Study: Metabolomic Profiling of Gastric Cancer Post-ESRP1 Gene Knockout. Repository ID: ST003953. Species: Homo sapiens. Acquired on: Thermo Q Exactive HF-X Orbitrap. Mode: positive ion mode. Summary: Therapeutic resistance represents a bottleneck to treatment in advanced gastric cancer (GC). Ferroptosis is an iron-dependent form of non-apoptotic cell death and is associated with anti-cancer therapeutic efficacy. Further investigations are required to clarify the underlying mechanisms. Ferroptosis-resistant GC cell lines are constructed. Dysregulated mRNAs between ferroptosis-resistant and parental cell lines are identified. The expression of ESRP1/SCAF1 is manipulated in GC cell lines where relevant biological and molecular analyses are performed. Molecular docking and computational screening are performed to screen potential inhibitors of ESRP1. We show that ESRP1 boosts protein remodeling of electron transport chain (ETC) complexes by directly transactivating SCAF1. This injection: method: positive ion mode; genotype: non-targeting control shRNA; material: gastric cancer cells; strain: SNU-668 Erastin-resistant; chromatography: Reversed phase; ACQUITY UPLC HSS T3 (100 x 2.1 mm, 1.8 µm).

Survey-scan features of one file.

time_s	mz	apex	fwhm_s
161	103.5608	3.2e6	16
161	81.5210	2.0e6	37
161	72.0813	1.6e6	40
161	167.0126	1.2e6	13
161	74.5311	1.4e6	15
161	363.1601	8.7e5	2
162	243.0525	1.3e6	3
162	348.1757	9.8e5	2
162	85.0846	1.1e7	60
162	136.0616	5.5e6	3
162	201.9904	5.4e6	4
162	95.0494	3.7e6	6
162	79.0758	2.4e6	49
162	286.0318	2.4e6	5
162	155.0255	1.9e6	4
162	200.9975	1.8e6	4
163	268.0214	6.9e6	6
163	222.0289	5.3e6	4
163	165.0100	4.6e6	4
163	104.0497	3.8e6	4
163	620.0952	3.5e6	2
163	156.0734	3.1e6	3
163	138.0233	3.0e6	4
163	421.0555	2.7e6	4
163	224.0259	2.4e6	4
163	202.0201	2.3e6	4
163	202.0654	1.8e6	5
163	203.0530	1.8e6	5
163	77.0392	1.5e6	3
163	139.0307	1.3e6	4
163	201.0445	1.2e7	4
163	202.0355	7.8e6	3
163	202.0329	7.8e6	4
163	155.0388	4.8e6	4
163	125.0154	4.5e6	4
163	182.0364	2.6e6	4
163	156.0760	2.3e6	4
163	303.0557	2.3e6	4
163	127.1117	1.9e6	81
163	157.0360	1.8e6	4
163	113.0154	1.6e6	4
163	185.0177	1.6e6	3
163	389.2018	1.5e6	6
163	423.0526	1.4e6	3
163	183.0206	4.2e6	4
163	622.0922	3.6e6	3
163	335.1052	3.5e6	3
163	102.0467	3.2e6	4
163	156.0307	3.2e6	3
163	156.0022	2.5e6	4
163	94.5469	2.3e6	6
163	391.1077	2.2e6	3
163	328.0788	1.8e6	5
163	399.0861	1.7e6	3
163	309.0479	1.6e6	5
163	89.0390	1.6e6	4
163	101.0392	1.5e6	4
163	161.5435	1.3e6	3
163	205.1025	1.3e6	3
164	313.1305	4.4e6	5
164	144.0653	4.1e6	4
164	203.0418	3.7e6	4
164	214.0504	2.8e6	4
164	80.1423	1.3e6	5
164	261.1262	2.0e6	3
164	348.1756	1.4e6	5
164	251.1636	1.4e6	12
164	130.0498	1.2e6	22
165	192.0687	6.0e6	5
165	280.1285	1.9e6	3
165	260.0432	1.9e6	4
165	94.0654	1.8e6	5
165	145.0494	1.4e6	13
165	281.1125	9.8e6	5
165	83.0379	5.3e6	3
165	195.1014	3.0e6	188
165	463.5713	1.3e6	4
165	288.0293	8.3e5	4
166	118.0864	4.2e6	48
166	97.0651	2.2e6	208
166	279.6855	2.2e6	5
166	84.9601	1.1e6	84
166	200.0765	9.0e5	7
166	183.0802	5.0e6	304
166	105.0035	4.2e6	171
166	167.0894	9.8e5	15
166	135.0803	9.1e5	6
166	215.1637	8.2e5	6
166	247.1285	7.8e5	3
166	146.1175	7.7e5	5
167	91.0549	1.0e7	4
167	102.0916	9.5e6	11
167	439.2404	1.4e6	2
167	244.6570	1.1e6	4
167	153.1273	8.8e5	6
167	273.0715	7.9e5	6
167	102.1280	8.6e6	40
167	83.0381	4.5e6	4
167	91.0577	4.2e6	90
167	463.2359	1.7e6	3
